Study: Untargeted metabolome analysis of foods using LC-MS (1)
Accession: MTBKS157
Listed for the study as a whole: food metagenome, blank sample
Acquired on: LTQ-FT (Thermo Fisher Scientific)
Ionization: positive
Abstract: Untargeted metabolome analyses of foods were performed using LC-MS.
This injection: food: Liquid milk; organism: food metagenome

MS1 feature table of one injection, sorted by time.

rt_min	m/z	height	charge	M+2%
43.41	742.811	3.2e4	-	-
43.41	742.897	2.8e4	-	-
43.41	1080.212	2.8e4	-	-
43.41	1239.940	2.7e4	-	-
43.41	921.831	2.6e4	-	-
43.41	811.241	2.6e4	-	-
43.44	862.271	8.8e4	-	-
43.44	1240.514	8.1e4	-	-
43.44	868.760	8.0e4	-	-
43.44	868.559	7.9e4	-	-
43.44	997.312	7.4e4	-	-
43.44	1037.177	7.3e4	3	-
43.44	810.155	6.8e4	2	-
43.44	664.685	6.1e4	3	-
43.44	613.756	5.8e4	-	-
43.44	686.214	5.6e4	3	-
43.44	965.181	5.1e4	-	-
43.44	988.847	4.5e4	3	-
43.44	1113.577	4.0e4	-	-
43.44	964.734	4.0e4	3	-
43.44	958.440	3.8e4	-	-
43.44	1113.456	3.6e4	2	-
43.44	883.916	3.4e4	-	-
43.44	697.054	3.4e4	-	-
43.44	1113.849	3.3e4	-	-
43.44	821.250	3.3e4	-	-
43.44	869.063	3.2e4	-	-
43.44	921.663	3.0e4	-	-
43.44	900.669	2.8e4	-	-
43.44	819.153	2.7e4	-	-
43.47	996.812	2.0e5	-	-
43.47	996.561	1.5e5	2	-
43.47	890.666	1.0e5	-	-
43.47	862.672	8.8e4	-	-
43.47	719.229	7.8e4	-	-
43.47	862.873	6.8e4	-	-
43.47	810.253	5.5e4	-	-
43.47	809.148	4.4e4	-	-
43.47	989.971	4.3e4	-	-
43.47	665.187	4.2e4	-	-
